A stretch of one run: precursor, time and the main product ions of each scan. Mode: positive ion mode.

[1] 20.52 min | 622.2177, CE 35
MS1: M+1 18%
211.124 (9%); 229.161 (4%); 255.001 (23%); 264.777 (12%); 269.019 (5%); 322.222 (8%); 322.823 (100%); 361.003 (7%); 396.903 (25%); 400.928 (6%); 405.285 (5%); 418.237 (4%); 418.918 (7%); 453.897 (26%); 454.733 (65%); 585.456 (5%); 586.420 (30%); 587.079 (15%)

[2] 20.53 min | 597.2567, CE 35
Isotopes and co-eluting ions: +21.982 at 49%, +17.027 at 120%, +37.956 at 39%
182.053 (23%); 185.033 (19%); 298.858 (31%); 309.004 (12%); 321.218 (15%); 379.033 (17%); 380.142 (15%); 416.238 (14%); 420.863 (16%); 441.232 (48%); 451.263 (21%); 463.116 (43%); 467.906 (23%); 478.409 (60%); 479.849 (21%); 482.988 (23%); 506.156 (52%); 579.434 (100%)

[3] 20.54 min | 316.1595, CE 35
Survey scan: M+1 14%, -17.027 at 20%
136.939 (32%); 137.898 (5%); 154.184 (12%); 155.045 (11%); 169.087 (8%); 206.866 (7%); 214.104 (6%); 236.093 (28%); 242.885 (9%); 258.017 (5%); 271.090 (13%); 280.093 (6%); 285.243 (9%); 287.134 (7%); 288.687 (9%); 298.086 (6%); 299.288 (100%); 300.145 (26%)

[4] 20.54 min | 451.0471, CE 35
165.099 (7%); 182.004 (74%); 183.111 (11%); 244.984 (17%); 288.028 (4%); 289.139 (9%); 301.035 (7%); 317.175 (6%); 318.073 (13%); 321.008 (3%); 321.918 (2%); 353.056 (35%); 361.184 (9%); 391.105 (100%); 392.084 (3%); 418.993 (2%); 432.365 (7%); 433.175 (38%)

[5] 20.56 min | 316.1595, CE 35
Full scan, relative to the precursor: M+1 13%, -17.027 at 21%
101.102 (1%); 118.971 (2%); 136.917 (49%); 154.020 (14%); 281.126 (1%); 298.716 (100%)

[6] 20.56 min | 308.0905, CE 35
116.016 (1%); 143.896 (3%); 161.968 (24%); 179.014 (100%); 232.992 (16%); 245.081 (1%); 272.134 (1%); 289.149 (2%); 290.132 (6%); 291.149 (2%)

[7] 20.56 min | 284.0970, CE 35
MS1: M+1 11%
95.008 (2%); 104.998 (12%); 126.918 (2%); 135.085 (2%); 145.009 (1%); 230.255 (3%); 231.054 (13%); 248.839 (100%); 266.101 (8%); 266.890 (2%); 270.140 (2%)

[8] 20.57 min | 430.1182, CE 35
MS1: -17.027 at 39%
206.932 (5%); 376.054 (3%); 376.931 (9%); 380.430 (2%); 394.115 (5%); 394.927 (33%); 412.842 (100%)

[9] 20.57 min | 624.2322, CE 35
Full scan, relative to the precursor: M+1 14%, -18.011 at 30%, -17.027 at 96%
182.121 (9%); 284.815 (17%); 298.796 (3%); 322.919 (8%); 324.869 (6%); 342.832 (4%); 343.960 (4%); 362.218 (6%); 402.155 (3%); 417.032 (5%); 454.756 (7%); 456.279 (6%); 457.148 (10%); 461.956 (5%); 474.201 (10%); 474.881 (16%); 588.602 (7%); 606.659 (100%)

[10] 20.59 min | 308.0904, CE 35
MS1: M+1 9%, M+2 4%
115.975 (1%); 143.953 (2%); 161.990 (24%); 178.991 (100%); 233.006 (16%); 272.148 (1%); 290.135 (6%); 291.185 (1%)

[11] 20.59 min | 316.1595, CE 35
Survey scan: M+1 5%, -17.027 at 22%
136.047 (6%); 136.895 (4%); 154.007 (100%); 184.038 (2%); 229.139 (1%); 257.012 (2%); 270.199 (2%); 298.126 (12%); 298.904 (12%); 307.213 (1%)

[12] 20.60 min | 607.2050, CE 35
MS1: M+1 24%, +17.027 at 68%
231.042 (14%); 264.151 (11%); 285.023 (62%); 308.981 (12%); 322.921 (37%); 324.862 (13%); 336.977 (9%); 397.212 (9%); 404.103 (9%); 417.222 (7%); 427.364 (8%); 443.411 (7%); 456.925 (32%); 474.546 (100%); 475.234 (21%); 571.114 (13%); 588.815 (16%); 589.451 (20%)

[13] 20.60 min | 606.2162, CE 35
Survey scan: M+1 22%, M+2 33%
209.115 (6%); 244.925 (9%); 262.988 (100%); 291.198 (11%); 308.097 (28%); 344.220 (7%); 362.408 (6%); 422.227 (6%); 425.037 (4%); 459.201 (8%); 471.865 (4%); 477.395 (3%); 504.115 (4%); 524.787 (8%); 570.058 (3%); 585.850 (4%); 588.193 (11%); 588.857 (3%)

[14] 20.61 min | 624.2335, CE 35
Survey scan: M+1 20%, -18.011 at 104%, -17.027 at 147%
182.084 (39%); 284.847 (17%); 294.790 (12%); 308.247 (12%); 324.866 (10%); 342.757 (10%); 344.038 (8%); 361.971 (78%); 416.751 (7%); 456.952 (7%); 462.162 (6%); 473.887 (11%); 474.827 (26%); 494.795 (7%); 563.898 (6%); 588.245 (16%); 606.156 (66%); 607.003 (100%)

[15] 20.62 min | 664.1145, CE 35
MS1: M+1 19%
232.104 (5%); 428.149 (3%); 524.075 (90%); 541.994 (100%)

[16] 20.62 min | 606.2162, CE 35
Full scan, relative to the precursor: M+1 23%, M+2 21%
179.233 (8%); 182.090 (31%); 245.300 (22%); 263.014 (75%); 307.993 (100%); 324.246 (10%); 324.927 (8%); 326.676 (15%); 407.734 (11%); 422.279 (12%); 456.482 (10%); 457.883 (11%); 505.104 (15%); 516.882 (9%); 544.995 (15%); 561.993 (21%); 586.029 (17%); 588.231 (43%)

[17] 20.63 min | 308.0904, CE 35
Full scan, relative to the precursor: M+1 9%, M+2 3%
115.981 (1%); 143.883 (3%); 145.009 (2%); 161.988 (24%); 162.924 (24%); 169.966 (1%); 179.015 (96%); 179.951 (100%); 188.086 (1%); 216.175 (1%); 233.055 (7%); 234.118 (24%); 273.168 (2%); 291.088 (12%); 292.229 (3%)

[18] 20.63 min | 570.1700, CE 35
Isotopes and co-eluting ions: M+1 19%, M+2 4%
179.086 (8%); 290.055 (2%); 308.171 (100%); 323.032 (2%); 334.394 (3%); 363.995 (4%); 374.305 (2%); 397.662 (2%); 437.158 (3%); 440.665 (5%); 447.876 (2%); 454.220 (3%); 477.857 (2%); 480.075 (4%); 504.486 (2%); 525.265 (3%); 551.072 (9%); 551.935 (8%)

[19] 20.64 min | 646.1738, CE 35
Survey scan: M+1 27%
262.876 (21%); 308.074 (53%); 324.298 (54%); 346.316 (16%); 382.327 (16%); 443.081 (39%); 454.335 (17%); 455.366 (33%); 456.219 (35%); 466.353 (17%); 470.119 (17%); 484.126 (93%); 493.974 (39%); 499.314 (19%); 514.156 (35%); 517.240 (68%); 610.137 (37%); 627.796 (100%)

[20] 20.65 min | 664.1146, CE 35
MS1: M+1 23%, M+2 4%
232.083 (4%); 428.163 (3%); 524.063 (91%); 542.038 (100%)

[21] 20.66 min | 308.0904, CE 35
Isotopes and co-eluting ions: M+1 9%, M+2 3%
143.947 (2%); 144.956 (2%); 161.911 (24%); 163.045 (26%); 170.094 (3%); 178.968 (90%); 179.990 (100%); 188.082 (3%); 232.955 (7%); 234.088 (23%); 246.031 (2%); 273.132 (3%); 291.059 (13%); 292.143 (3%)

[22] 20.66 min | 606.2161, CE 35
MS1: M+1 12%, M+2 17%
245.164 (22%); 284.958 (50%); 323.086 (58%); 325.199 (100%); 342.846 (61%); 352.842 (36%); 353.962 (18%); 361.396 (20%); 368.684 (19%); 400.700 (28%); 424.194 (30%); 438.670 (36%); 456.720 (33%); 457.389 (25%); 472.820 (36%); 474.358 (97%); 475.095 (62%); 513.972 (23%)

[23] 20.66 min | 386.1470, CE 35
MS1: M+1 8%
119.150 (2%); 133.054 (7%); 136.051 (7%); 150.052 (61%); 165.030 (18%); 181.996 (100%); 182.827 (2%); 188.221 (1%); 206.116 (2%); 223.227 (2%); 224.174 (6%); 253.132 (2%); 257.237 (2%); 319.273 (2%); 332.263 (2%); 341.172 (2%); 368.107 (5%); 369.196 (2%)

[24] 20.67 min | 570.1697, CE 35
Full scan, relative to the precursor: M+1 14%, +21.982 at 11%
209.160 (5%); 237.092 (6%); 308.198 (100%); 360.098 (6%); 362.097 (28%); 365.143 (5%); 366.155 (8%); 394.064 (7%); 408.160 (23%); 438.263 (11%); 439.226 (6%); 472.261 (8%); 479.398 (12%); 482.658 (10%); 537.725 (8%); 551.522 (8%); 552.195 (10%); 553.326 (6%)

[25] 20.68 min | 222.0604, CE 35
112.899 (8%); 152.038 (1%); 169.016 (10%); 176.007 (2%); 186.787 (100%); 203.946 (12%); 204.858 (14%)

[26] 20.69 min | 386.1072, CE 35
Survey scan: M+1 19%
123.034 (1%); 133.059 (1%); 136.058 (5%); 147.011 (3%); 149.980 (10%); 164.937 (15%); 181.989 (100%); 224.090 (1%)

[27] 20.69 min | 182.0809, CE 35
135.990 (24%); 164.965 (100%)

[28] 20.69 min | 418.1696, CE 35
136.035 (7%); 147.058 (3%); 150.136 (1%); 165.057 (16%); 182.085 (100%); 286.243 (5%); 382.829 (2%); 399.396 (3%); 400.245 (4%)

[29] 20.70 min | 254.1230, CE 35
109.120 (8%); 146.005 (3%); 153.120 (100%); 162.157 (10%); 171.928 (4%); 175.893 (15%); 178.946 (12%); 186.128 (7%); 190.052 (4%); 206.182 (11%); 208.152 (29%); 210.038 (86%); 218.063 (17%); 218.969 (20%); 224.139 (6%); 226.231 (5%); 236.090 (97%); 236.862 (26%)

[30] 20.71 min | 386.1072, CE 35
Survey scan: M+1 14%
118.900 (1%); 122.923 (1%); 136.054 (6%); 147.050 (2%); 150.051 (2%); 165.017 (14%); 181.999 (100%)

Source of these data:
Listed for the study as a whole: Petroselinum crispum, blank sample
Mass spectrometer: LTQ-FT (Thermo Fisher Scientific)
Sample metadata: treatment: greenhouse grown; organism: Petroselinum crispum; tissue: shoot; cultivar: Paramount
Data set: LC-MS analysis of parsley
Repository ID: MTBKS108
